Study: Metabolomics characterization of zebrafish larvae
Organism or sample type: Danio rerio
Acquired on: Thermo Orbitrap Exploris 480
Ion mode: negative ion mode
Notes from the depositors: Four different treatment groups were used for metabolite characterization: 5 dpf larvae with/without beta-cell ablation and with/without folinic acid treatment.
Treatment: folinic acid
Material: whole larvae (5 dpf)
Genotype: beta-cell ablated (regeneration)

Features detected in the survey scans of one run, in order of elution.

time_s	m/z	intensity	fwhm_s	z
238	274.131	7.5e4	16	-
239	85.004	6.8e5	5	-
239	278.090	5.8e5	42	-
239	356.099	3.3e5	38	1
239	232.048	1.6e5	27	-
239	203.056	1.4e5	10	-
239	243.028	1.1e5	28	-
239	210.077	8.0e4	11	-
240	489.302	5.3e5	29	1
240	255.028	4.8e5	34	-
240	186.114	4.6e5	17	-
240	153.086	3.6e5	50	-
240	154.026	3.0e5	12	-
240	210.044	3.0e5	9	-
240	187.025	2.9e5	52	-
240	384.250	2.8e5	10	-
240	183.016	2.6e5	8	1
240	137.036	2.4e5	8	-
240	106.041	2.2e5	11	-
240	138.067	1.8e5	31	-
240	277.096	1.8e5	22	1
240	257.025	1.6e5	31	-
240	175.001	1.4e5	35	-
240	237.017	1.3e5	12	-
240	165.099	9.1e4	13	-
240	158.082	8.2e4	19	-
240	474.147	7.6e4	9	-
240	398.266	7.5e4	10	-
240	242.123	1.0e5	27	-
240	168.037	8.5e4	14	-
240	202.066	7.1e4	27	-
241	153.869	1.8e5	14	-
241	155.866	1.1e5	14	-
241	341.052	9.0e4	11	-
241	280.036	8.5e4	5	-
242	166.103	6.2e5	16	-
242	893.544	3.5e5	13	1
242	381.251	3.3e5	11	1
242	135.895	2.0e5	9	-
242	373.078	1.4e5	16	-
242	180.067	9.8e4	14	-
243	587.231	1.3e5	22	-
243	438.299	8.9e4	7	-
244	88.004	3.8e5	9	-
244	99.009	5.0e5	7	-
244	115.040	1.7e5	19	-
244	896.544	1.4e5	14	-
245	162.023	1.6e5	18	-
246	166.051	2.5e5	15	-
246	897.546	9.3e4	12	-
246	102.957	6.8e4	18	-
247	146.025	1.0e5	56	-
248	117.056	4.3e5	7	-
248	141.020	1.9e5	18	-
248	117.046	1.8e5	16	-
248	85.030	2.5e5	8	-
250	101.024	3.4e5	18	-
251	88.004	4.1e5	7	-
251	85.004	6.7e5	13	-
251	126.965	5.1e5	16	-
251	488.309	4.0e5	32	-
251	193.086	3.1e5	23	-
252	99.009	4.5e5	9	-
252	79.030	4.3e5	32	-
252	213.017	6.5e4	22	-
254	160.038	7.0e4	73	-
254	202.091	6.8e4	14	-
255	85.004	6.4e5	4	1
255	313.079	8.3e4	19	1
255	119.017	6.4e4	12	-
255	494.335	4.1e5	25	1
255	165.041	2.3e5	21	-
255	497.335	2.0e5	18	1
255	259.112	1.9e5	41	-
255	239.060	7.7e4	27	-
257	103.015	8.8e4	34	-
257	637.364	7.9e4	20	-
257	511.350	7.2e4	33	-
259	140.986	2.8e5	80	-
259	106.041	2.6e5	16	-
259	159.030	1.5e5	43	-
259	514.325	1.2e5	25	-
259	277.086	1.2e5	25	-
259	137.986	8.0e4	29	-
259	244.985	6.3e4	41	-
259	162.041	6.2e4	16	-
259	116.929	6.0e5	12	-
259	201.027	2.9e5	16	-
259	219.051	2.5e5	28	-
259	201.040	2.3e5	25	-
259	109.041	2.2e5	4	-
259	105.038	1.2e5	50	-
259	171.030	1.2e5	30	-
259	244.046	1.1e5	16	-
259	221.039	9.4e4	50	-
259	256.031	6.0e4	3	-
260	88.004	4.5e5	18	-
261	280.031	7.9e4	16	-
262	201.113	4.2e5	18	-
262	352.043	2.3e5	10	-
262	243.034	2.0e5	22	1
262	194.906	1.5e5	10	-
262	115.015	1.4e5	16	-
262	165.023	1.1e5	32	-
262	232.924	9.0e4	6	-
262	354.040	7.5e4	17	-
262	292.022	6.8e4	12	-
263	104.025	2.9e5	156	-
263	272.037	2.5e5	14	-
263	420.098	2.5e5	13	1
263	836.514	2.5e5	29	-
263	158.021	1.5e5	12	-
263	294.112	1.1e5	14	-
263	103.015	1.0e5	14	-
263	357.080	9.6e4	28	-
263	233.060	7.3e4	15	-
263	260.041	6.4e4	43	-
263	235.060	4.6e5	18	-
263	530.158	3.3e5	13	-
263	635.195	1.6e5	13	1
263	191.108	1.5e5	31	-
263	333.989	8.2e4	8	-
263	341.051	7.5e4	14	-
263	575.174	7.0e4	13	-
263	294.050	6.9e4	15	-
263	188.952	6.7e4	16	-
263	420.080	6.6e4	17	-
263	162.934	6.5e4	5	-
263	139.004	6.1e4	3	-
263	169.014	6.0e4	29	-
264	297.059	3.6e5	14	-
264	231.069	6.6e4	13	-
264	202.091	6.0e4	8	-
265	85.004	6.0e5	3	-
266	294.106	3.6e5	19	-
266	294.102	3.3e5	19	-
266	234.076	2.1e5	17	-
266	470.137	2.0e5	12	-
266	271.043	8.9e4	7	-
266	141.020	1.5e5	29	-
266	119.035	1.5e5	9	-
266	91.004	7.6e4	16	-
267	99.009	5.0e5	6	-
267	294.067	2.5e5	23	-
267	294.056	1.3e5	26	-
267	234.051	1.1e5	18	-
267	178.037	6.5e4	22	-
267	496.118	6.5e4	13	-
267	551.137	5.9e4	12	-
268	294.062	3.2e5	26	-
268	611.158	9.7e4	16	-
268	297.092	6.6e4	19	-
268	122.976	6.6e4	14	-
269	116.929	4.6e5	12	-
269	124.002	1.0e5	37	-
269	302.051	6.3e4	18	-
270	159.939	3.2e5	20	-
270	161.936	1.6e5	19	-
270	215.073	1.1e5	18	-
270	296.090	6.4e5	26	-
270	73.522	1.1e5	20	-
270	229.000	8.4e4	35	-
270	158.941	8.1e4	7	-
271	204.942	1.0e5	18	-
271	528.149	7.0e4	14	-
271	176.028	6.7e4	32	-
272	362.072	2.7e5	25	-
272	122.025	1.4e5	11	-
272	837.521	9.3e4	15	-
272	895.561	8.2e4	24	-
272	588.169	7.8e4	16	-
272	94.005	7.0e4	40	-
272	208.986	1.7e5	33	-
272	819.529	8.6e4	14	1
272	338.074	6.5e4	20	-
272	294.119	6.2e4	6	-
272	210.983	6.1e4	27	-
273	229.997	1.3e5	29	-
274	80.965	6.6e5	3	-
274	228.000	4.2e5	31	-
274	111.009	2.2e5	10	-
274	424.075	6.2e4	18	-
276	88.004	3.6e5	5	-
278	194.906	8.6e4	3	-
278	202.091	6.5e4	4	-
280	129.019	4.6e5	44	-
280	88.004	4.1e5	5	-
280	79.030	3.4e5	4	-
280	109.041	3.2e5	15	-
280	111.009	2.8e5	17	1
280	216.015	2.6e5	27	1
280	112.988	2.2e5	32	-
280	71.014	1.4e5	25	-
280	124.002	1.1e5	52	-
280	347.029	1.1e5	10	-
280	145.014	1.0e5	39	-
280	82.961	9.5e4	10	-
281	99.009	6.7e5	5	-
281	281.249	4.1e5	5	1
281	283.264	4.1e5	5	-
